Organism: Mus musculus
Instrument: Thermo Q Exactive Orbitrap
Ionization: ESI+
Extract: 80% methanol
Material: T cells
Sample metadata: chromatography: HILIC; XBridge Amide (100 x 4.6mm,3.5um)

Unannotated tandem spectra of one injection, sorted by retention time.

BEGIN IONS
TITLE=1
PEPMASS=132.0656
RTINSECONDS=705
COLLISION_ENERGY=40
86.096 100
69.070 3
END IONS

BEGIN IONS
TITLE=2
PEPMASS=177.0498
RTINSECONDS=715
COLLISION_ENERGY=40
160.076 53
136.061 50
136.007 43
135.003 100
91.921 47
91.054 38
55.034 34
END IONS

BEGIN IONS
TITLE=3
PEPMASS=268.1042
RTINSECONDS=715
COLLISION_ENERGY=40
104.992 100
62.982 5
END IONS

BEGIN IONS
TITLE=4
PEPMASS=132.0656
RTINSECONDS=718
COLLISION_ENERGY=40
86.096 100
69.070 4
END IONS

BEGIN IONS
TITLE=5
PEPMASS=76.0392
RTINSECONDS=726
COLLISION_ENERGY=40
59.939 49
58.614 38
58.065 100
53.130 40
END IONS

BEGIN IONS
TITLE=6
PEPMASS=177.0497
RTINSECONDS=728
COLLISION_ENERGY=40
139.971 46
138.865 52
136.062 47
136.006 63
135.003 100
126.092 48
99.922 51
68.902 43
56.898 41
END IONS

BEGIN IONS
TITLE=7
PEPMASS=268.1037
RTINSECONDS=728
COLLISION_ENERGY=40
104.992 100
62.982 6
END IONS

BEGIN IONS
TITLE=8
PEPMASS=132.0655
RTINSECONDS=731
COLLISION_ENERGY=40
86.096 100
69.070 4
END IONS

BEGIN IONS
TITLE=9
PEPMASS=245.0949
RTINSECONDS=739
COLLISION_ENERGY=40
181.096 9
104.992 29
80.948 100
END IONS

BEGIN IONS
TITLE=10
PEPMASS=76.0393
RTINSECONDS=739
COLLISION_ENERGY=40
58.065 100
56.328 60
55.328 55
50.027 54
END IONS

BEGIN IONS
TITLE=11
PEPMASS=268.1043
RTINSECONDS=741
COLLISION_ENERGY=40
104.992 100
62.982 6
END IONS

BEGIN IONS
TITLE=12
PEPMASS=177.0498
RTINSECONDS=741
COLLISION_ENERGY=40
160.076 91
136.077 84
136.061 100
136.006 92
135.003 93
123.859 78
118.065 93
91.922 85
END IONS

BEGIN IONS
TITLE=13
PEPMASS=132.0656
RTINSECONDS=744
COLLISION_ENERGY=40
86.096 100
69.070 4
END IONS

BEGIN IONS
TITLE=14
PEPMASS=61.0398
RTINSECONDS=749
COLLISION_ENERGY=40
61.048 35
61.040 100
61.028 46
60.045 15
END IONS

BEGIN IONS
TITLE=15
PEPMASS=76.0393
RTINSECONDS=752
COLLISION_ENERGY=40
67.124 88
65.730 100
64.616 93
64.005 94
54.885 90
53.112 80
END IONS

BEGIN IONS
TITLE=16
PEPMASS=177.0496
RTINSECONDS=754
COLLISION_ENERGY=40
136.006 90
101.063 83
91.055 100
END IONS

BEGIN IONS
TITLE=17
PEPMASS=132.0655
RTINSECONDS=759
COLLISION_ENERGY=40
86.096 100
69.070 4
END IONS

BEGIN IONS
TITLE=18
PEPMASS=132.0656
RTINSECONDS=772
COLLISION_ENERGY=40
86.096 100
69.070 4
END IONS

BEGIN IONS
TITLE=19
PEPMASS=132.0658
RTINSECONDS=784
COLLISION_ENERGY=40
86.096 100
END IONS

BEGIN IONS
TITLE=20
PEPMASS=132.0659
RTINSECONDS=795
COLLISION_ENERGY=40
86.096 100
69.070 4
END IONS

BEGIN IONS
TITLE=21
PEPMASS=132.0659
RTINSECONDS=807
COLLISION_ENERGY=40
86.096 100
END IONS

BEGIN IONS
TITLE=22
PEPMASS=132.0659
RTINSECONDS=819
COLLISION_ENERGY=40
86.096 100
END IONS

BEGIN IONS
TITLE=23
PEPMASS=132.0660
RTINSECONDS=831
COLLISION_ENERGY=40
86.096 100
69.070 5
END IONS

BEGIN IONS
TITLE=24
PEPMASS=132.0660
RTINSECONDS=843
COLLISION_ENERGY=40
86.096 100
END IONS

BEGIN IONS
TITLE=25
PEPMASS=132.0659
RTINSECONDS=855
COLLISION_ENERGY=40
86.096 100
69.070 4
END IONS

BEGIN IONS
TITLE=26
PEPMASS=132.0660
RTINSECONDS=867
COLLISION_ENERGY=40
86.096 100
69.070 4
END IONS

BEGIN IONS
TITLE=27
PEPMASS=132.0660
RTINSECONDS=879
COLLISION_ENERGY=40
86.096 100
69.070 4
END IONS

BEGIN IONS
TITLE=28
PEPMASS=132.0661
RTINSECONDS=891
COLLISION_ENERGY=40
86.096 100
69.070 4
END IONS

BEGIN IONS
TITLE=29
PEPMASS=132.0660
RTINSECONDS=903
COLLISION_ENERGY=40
86.096 100
69.070 4
END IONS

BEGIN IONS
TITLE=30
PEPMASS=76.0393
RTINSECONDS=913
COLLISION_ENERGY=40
58.065 100
END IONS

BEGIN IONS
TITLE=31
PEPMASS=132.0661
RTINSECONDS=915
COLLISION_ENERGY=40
86.096 100
69.070 4
END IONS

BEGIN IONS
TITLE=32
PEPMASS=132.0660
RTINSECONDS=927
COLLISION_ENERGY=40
86.096 100
69.070 5
END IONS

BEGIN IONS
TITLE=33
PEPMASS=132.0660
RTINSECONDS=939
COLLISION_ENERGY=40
86.096 100
69.070 4
END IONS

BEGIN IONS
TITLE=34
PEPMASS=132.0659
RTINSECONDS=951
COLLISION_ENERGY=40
86.096 100
69.070 3
END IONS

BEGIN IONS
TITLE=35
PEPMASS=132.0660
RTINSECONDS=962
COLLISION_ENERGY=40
86.096 100
69.070 3
END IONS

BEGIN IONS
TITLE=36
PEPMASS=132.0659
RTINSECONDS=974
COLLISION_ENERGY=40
86.096 100
69.070 5
END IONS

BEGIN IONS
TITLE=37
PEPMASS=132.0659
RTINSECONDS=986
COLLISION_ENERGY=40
86.096 100
69.070 4
END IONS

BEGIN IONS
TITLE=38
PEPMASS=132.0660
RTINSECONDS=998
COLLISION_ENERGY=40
86.096 100
69.070 4
END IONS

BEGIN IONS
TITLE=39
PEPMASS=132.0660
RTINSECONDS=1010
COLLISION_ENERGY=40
86.096 100
69.070 4
END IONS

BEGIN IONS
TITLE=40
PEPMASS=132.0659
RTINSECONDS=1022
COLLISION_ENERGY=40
86.096 100
69.070 5
END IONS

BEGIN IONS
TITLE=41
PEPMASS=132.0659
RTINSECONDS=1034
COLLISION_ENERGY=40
86.096 100
69.070 4
END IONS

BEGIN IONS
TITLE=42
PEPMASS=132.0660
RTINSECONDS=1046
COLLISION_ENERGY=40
86.096 100
69.070 4
END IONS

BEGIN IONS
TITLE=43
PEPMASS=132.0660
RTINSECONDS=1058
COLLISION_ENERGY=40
86.096 100
69.070 4
END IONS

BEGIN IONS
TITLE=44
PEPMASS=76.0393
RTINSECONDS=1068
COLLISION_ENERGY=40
67.169 9
64.472 10
58.844 8
58.065 100
END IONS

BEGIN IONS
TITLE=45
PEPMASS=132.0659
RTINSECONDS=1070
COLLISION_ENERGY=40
86.096 100
69.070 4
END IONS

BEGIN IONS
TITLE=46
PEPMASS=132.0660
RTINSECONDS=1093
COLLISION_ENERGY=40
86.096 100
69.070 3
END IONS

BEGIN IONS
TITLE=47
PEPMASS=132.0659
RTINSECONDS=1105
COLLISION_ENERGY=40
86.096 100
69.070 4
END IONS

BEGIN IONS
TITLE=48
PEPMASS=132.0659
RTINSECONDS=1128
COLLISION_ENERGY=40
86.096 100
69.070 5
END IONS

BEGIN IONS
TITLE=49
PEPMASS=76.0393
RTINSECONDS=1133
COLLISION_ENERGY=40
76.039 14
58.065 100
END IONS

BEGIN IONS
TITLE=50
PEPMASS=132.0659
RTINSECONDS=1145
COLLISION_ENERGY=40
86.096 100
69.070 4
END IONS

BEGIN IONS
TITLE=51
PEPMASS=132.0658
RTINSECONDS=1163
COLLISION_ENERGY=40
86.096 100
END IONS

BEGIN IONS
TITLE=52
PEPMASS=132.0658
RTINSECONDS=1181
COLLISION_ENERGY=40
86.096 100
69.070 3
END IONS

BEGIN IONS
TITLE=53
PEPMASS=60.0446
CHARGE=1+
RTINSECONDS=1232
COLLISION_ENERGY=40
57.348 100
END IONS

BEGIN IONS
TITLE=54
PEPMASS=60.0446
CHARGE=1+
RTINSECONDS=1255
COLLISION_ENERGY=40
52.094 100
END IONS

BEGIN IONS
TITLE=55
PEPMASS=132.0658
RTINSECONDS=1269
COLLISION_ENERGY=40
86.096 100
69.070 5
END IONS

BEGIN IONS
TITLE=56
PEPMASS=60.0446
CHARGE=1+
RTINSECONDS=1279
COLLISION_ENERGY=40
56.820 90
53.529 81
52.042 100
END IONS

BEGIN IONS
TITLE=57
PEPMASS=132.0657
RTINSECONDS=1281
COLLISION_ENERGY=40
86.096 100
69.070 5
END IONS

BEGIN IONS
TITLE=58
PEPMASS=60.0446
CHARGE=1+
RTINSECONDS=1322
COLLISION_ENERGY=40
58.249 93
57.941 94
57.781 95
57.724 96
55.987 94
55.888 92
53.941 100
53.903 95
52.515 94
52.350 95
52.198 91
52.095 86
51.343 87
50.346 92
END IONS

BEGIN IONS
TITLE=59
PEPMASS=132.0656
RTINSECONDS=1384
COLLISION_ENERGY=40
86.096 100
69.070 5
END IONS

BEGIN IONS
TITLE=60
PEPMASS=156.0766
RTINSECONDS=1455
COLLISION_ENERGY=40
156.080 100
138.066 60
110.071 16
81.045 13
58.065 22
END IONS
